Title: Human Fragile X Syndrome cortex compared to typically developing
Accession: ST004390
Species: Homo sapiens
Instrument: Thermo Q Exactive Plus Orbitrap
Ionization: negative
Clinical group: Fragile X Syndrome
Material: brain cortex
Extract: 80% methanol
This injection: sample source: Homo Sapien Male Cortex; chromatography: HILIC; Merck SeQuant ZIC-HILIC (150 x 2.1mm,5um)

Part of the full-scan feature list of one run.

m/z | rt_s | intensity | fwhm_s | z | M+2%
120.995 | 484 | 7.3e4 | 16 | - | -
195.041 | 484 | 7.2e4 | 9 | - | -
137.035 | 484 | 6.9e4 | 11 | - | -
442.125 | 484 | 6.0e4 | 14 | - | -
227.115 | 484 | 5.1e4 | 13 | - | -
314.136 | 484 | 5.1e4 | 26 | - | -
268.077 | 484 | 4.8e4 | 13 | - | -
555.215 | 484 | 4.4e4 | 13 | - | -
188.008 | 484 | 4.2e4 | 7 | - | -
220.028 | 484 | 4.0e4 | 9 | - | -
108.019 | 484 | 3.7e4 | 7 | - | -
335.075 | 484 | 3.5e4 | 14 | - | -
541.058 | 485 | 4.4e4 | 30 | - | -
396.046 | 485 | 4.3e4 | 18 | 1 | 45
172.009 | 486 | 3.2e5 | 24 | - | -
347.075 | 486 | 3.0e5 | 17 | 1 | 35
89.020 | 486 | 1.3e5 | 14 | - | -
124.987 | 486 | 1.0e5 | 37 | - | -
190.017 | 486 | 9.8e4 | 21 | - | -
167.011 | 486 | 8.3e4 | 26 | - | -
556.208 | 486 | 7.7e4 | 12 | - | -
164.971 | 486 | 7.2e4 | 16 | - | -
193.815 | 486 | 4.9e4 | 13 | - | -
479.117 | 486 | 3.9e4 | 20 | - | -
230.997 | 486 | 3.6e4 | 10 | - | -
232.008 | 486 | 1.4e5 | 14 | - | -
284.089 | 486 | 8.8e4 | 14 | 1 | -
424.033 | 486 | 3.4e4 | 9 | - | -
554.212 | 487 | 2.3e5 | 10 | - | -
347.060 | 487 | 1.8e5 | 23 | - | -
159.065 | 487 | 1.6e5 | 51 | - | -
207.033 | 487 | 1.3e5 | 21 | - | -
145.049 | 487 | 1.2e5 | 26 | - | -
423.142 | 487 | 8.6e4 | 11 | 1 | 33
263.071 | 487 | 7.4e4 | 25 | - | -
114.001 | 487 | 6.4e4 | 6 | - | -
140.071 | 487 | 5.2e4 | 9 | - | -
158.081 | 487 | 5.0e4 | 17 | - | -
303.104 | 487 | 4.5e4 | 14 | - | -
282.066 | 487 | 4.3e4 | 13 | - | -
252.935 | 487 | 4.2e4 | 7 | - | -
405.125 | 487 | 4.2e4 | 27 | - | -
300.120 | 487 | 3.7e4 | 27 | - | -
282.092 | 487 | 3.7e4 | 14 | - | -
309.064 | 487 | 7.2e4 | 16 | - | -
422.144 | 487 | 5.4e4 | 13 | - | -
117.018 | 489 | 3.8e5 | 43 | - | -
132.867 | 489 | 3.1e5 | 34 | - | -
168.035 | 489 | 2.2e5 | 10 | - | -
210.982 | 489 | 2.2e5 | 24 | - | -
412.115 | 489 | 1.9e5 | 15 | - | -
134.864 | 489 | 1.8e5 | 34 | - | -
368.088 | 489 | 1.7e5 | 17 | - | -
218.078 | 489 | 1.4e5 | 31 | - | -
373.044 | 489 | 1.2e5 | 7 | - | -
201.801 | 489 | 1.2e5 | 30 | - | -
88.030 | 489 | 9.5e4 | 13 | - | -
230.018 | 489 | 8.0e4 | 7 | - | -
644.268 | 489 | 7.6e4 | 16 | 1 | -
88.066 | 489 | 7.1e4 | 7 | - | -
130.066 | 489 | 6.4e4 | 9 | - | -
89.014 | 489 | 6.1e4 | 13 | - | -
178.814 | 489 | 5.4e4 | 11 | - | -
89.050 | 489 | 4.9e4 | 24 | - | -
332.093 | 489 | 4.7e4 | 20 | - | -
153.091 | 489 | 4.6e4 | 17 | - | -
89.031 | 489 | 4.0e4 | 7 | - | -
263.058 | 489 | 3.7e4 | 11 | - | -
262.104 | 489 | 1.7e5 | 18 | - | -
299.106 | 489 | 4.5e4 | 7 | - | -
187.097 | 490 | 3.8e5 | 45 | - | -
75.007 | 490 | 2.9e5 | 10 | - | -
173.081 | 490 | 2.0e5 | 64 | - | -
188.020 | 490 | 1.9e5 | 18 | - | -
88.036 | 490 | 1.8e5 | 13 | - | -
297.108 | 490 | 1.5e5 | 9 | - | -
247.059 | 490 | 1.0e5 | 12 | - | -
97.027 | 490 | 9.8e4 | 18 | - | -
268.018 | 490 | 9.5e4 | 17 | - | -
369.050 | 490 | 8.9e4 | 9 | - | -
199.097 | 490 | 4.5e4 | 11 | - | -
364.069 | 490 | 4.2e4 | 11 | - | -
321.075 | 490 | 3.6e4 | 14 | - | -
254.933 | 490 | 3.6e4 | 10 | - | -
415.115 | 490 | 3.5e4 | 13 | - | -
269.014 | 490 | 3.5e5 | 17 | - | -
355.034 | 490 | 9.6e4 | 9 | - | -
559.248 | 490 | 8.6e4 | 10 | 1 | 32
131.058 | 491 | 1.3e5 | 17 | - | -
170.041 | 491 | 8.2e4 | 18 | - | -
201.113 | 491 | 6.0e4 | 40 | - | -
690.317 | 491 | 5.6e4 | 10 | - | -
165.061 | 491 | 5.0e4 | 9 | - | -
345.996 | 491 | 3.6e4 | 17 | - | -
97.148 | 491 | 3.6e4 | 7 | - | -
384.154 | 491 | 3.3e4 | 10 | - | -
649.305 | 492 | 5.3e4 | 10 | - | -
485.132 | 492 | 3.8e4 | 18 | 1 | -
261.132 | 493 | 1.8e5 | 10 | - | -
248.023 | 493 | 8.4e4 | 13 | - | -
365.053 | 493 | 6.9e4 | 17 | - | -
138.019 | 493 | 5.1e4 | 9 | - | -
132.011 | 493 | 4.8e4 | 14 | - | -
283.102 | 493 | 4.7e4 | 11 | - | -
124.006 | 494 | 3.9e5 | 4 | - | -
152.043 | 494 | 2.5e5 | 16 | - | -
109.039 | 494 | 2.3e5 | 6 | - | -
165.034 | 494 | 1.3e5 | 7 | - | -
346.992 | 494 | 1.1e5 | 16 | 1 | -
154.086 | 494 | 7.8e4 | 17 | - | -
341.150 | 494 | 6.0e4 | 15 | 1 | -
185.118 | 494 | 5.7e4 | 20 | - | -
165.109 | 494 | 5.0e4 | 7 | - | -
113.060 | 494 | 4.8e4 | 20 | - | -
209.989 | 494 | 4.6e4 | 9 | - | -
186.019 | 494 | 4.5e4 | 9 | - | -
310.126 | 496 | 1.4e5 | 13 | 1 | -
442.168 | 496 | 1.2e5 | 14 | 1 | -
414.171 | 496 | 6.3e4 | 10 | 1 | 17
113.047 | 496 | 5.5e4 | 11 | - | -
135.044 | 496 | 4.6e4 | 27 | - | -
245.089 | 496 | 4.4e4 | 18 | - | -
304.079 | 496 | 3.4e4 | 9 | - | -
540.054 | 496 | 2.1e5 | 29 | - | -
299.087 | 496 | 4.6e4 | 14 | - | -
145.055 | 497 | 3.5e5 | 7 | - | -
202.083 | 497 | 1.4e5 | 18 | - | -
145.070 | 497 | 6.6e4 | 6 | - | -
213.078 | 497 | 5.2e4 | 20 | - | -
481.660 | 497 | 4.7e4 | 13 | - | -
203.020 | 497 | 4.5e4 | 9 | - | -
173.045 | 497 | 4.4e4 | 11 | - | -
117.074 | 497 | 4.2e4 | 9 | - | -
333.060 | 497 | 4.1e4 | 13 | - | -
654.341 | 497 | 3.9e4 | 11 | - | -
157.050 | 497 | 3.5e4 | 6 | - | -
429.170 | 497 | 8.3e4 | 10 | - | -
115.075 | 499 | 3.0e5 | 272 | - | -
211.082 | 499 | 2.0e5 | 28 | - | -
385.147 | 499 | 1.7e5 | 11 | - | -
145.053 | 499 | 1.6e5 | 11 | - | -
88.044 | 499 | 1.5e5 | 13 | - | -
259.057 | 499 | 1.3e5 | 20 | - | -
145.079 | 499 | 1.3e5 | 7 | - | -
378.105 | 499 | 1.2e5 | 17 | 1 | -
144.001 | 499 | 1.2e5 | 37 | - | -
241.012 | 499 | 9.7e4 | 11 | - | -
276.131 | 499 | 5.8e4 | 6 | - | -
793.173 | 499 | 5.7e4 | 14 | - | -
97.039 | 499 | 5.4e4 | 11 | - | -
159.102 | 499 | 5.3e4 | 26 | - | -
117.055 | 499 | 5.2e4 | 14 | - | -
164.115 | 499 | 4.3e4 | 14 | - | -
340.561 | 499 | 4.1e4 | 4 | - | -
275.071 | 499 | 4.0e4 | 16 | - | -
325.125 | 499 | 3.8e5 | 10 | - | -
283.030 | 499 | 5.8e4 | 11 | - | -
355.136 | 499 | 4.3e4 | 11 | - | -
87.044 | 500 | 3.2e5 | 10 | - | -
139.983 | 500 | 2.6e5 | 13 | - | -
257.078 | 500 | 1.5e5 | 12 | 1 | -
366.109 | 500 | 1.2e5 | 11 | - | -
125.017 | 500 | 1.2e5 | 18 | - | -
357.152 | 500 | 9.8e4 | 9 | 1 | -
361.007 | 500 | 8.8e4 | 12 | 1 | -
298.029 | 500 | 8.3e4 | 10 | - | -
162.957 | 500 | 6.1e4 | 26 | - | -
319.027 | 500 | 5.3e4 | 10 | - | -
314.087 | 500 | 5.2e4 | 11 | - | -
392.201 | 500 | 5.1e4 | 11 | - | -
472.179 | 500 | 4.7e4 | 10 | - | -
336.105 | 500 | 4.1e4 | 12 | - | -
356.150 | 500 | 4.0e4 | 14 | - | -
172.957 | 500 | 3.8e4 | 6 | - | -
436.165 | 500 | 3.4e4 | 7 | - | -
457.168 | 500 | 2.4e5 | 10 | 1 | -
101.071 | 501 | 3.5e5 | 13 | - | -
319.078 | 501 | 3.0e5 | 11 | 1 | -
662.103 | 501 | 1.3e5 | 26 | 1 | -
174.076 | 501 | 1.1e5 | 23 | - | -
399.132 | 501 | 1.0e5 | 10 | - | -
444.170 | 501 | 1.0e5 | 7 | 1 | 11
415.127 | 501 | 9.4e4 | 8 | 1 | -
632.205 | 501 | 8.9e4 | 31 | - | -
99.055 | 501 | 8.1e4 | 6 | - | -
291.132 | 501 | 7.4e4 | 9 | - | -
231.062 | 501 | 6.0e4 | 16 | - | -
309.110 | 501 | 5.7e4 | 12 | - | -
326.129 | 501 | 4.9e4 | 10 | - | -
299.025 | 502 | 3.1e5 | 10 | 1 | 3
277.059 | 502 | 2.0e5 | 8 | 1 | -
443.122 | 502 | 1.8e5 | 10 | 1 | -
330.131 | 502 | 3.9e4 | 13 | - | -
386.149 | 502 | 3.7e4 | 10 | - | -
399.095 | 503 | 3.0e5 | 9 | - | -
125.035 | 503 | 2.5e5 | 16 | - | -
131.034 | 503 | 2.3e5 | 45 | - | -
337.089 | 503 | 1.6e5 | 10 | - | -
84.044 | 503 | 1.4e5 | 14 | - | -
307.067 | 503 | 7.8e4 | 11 | - | -
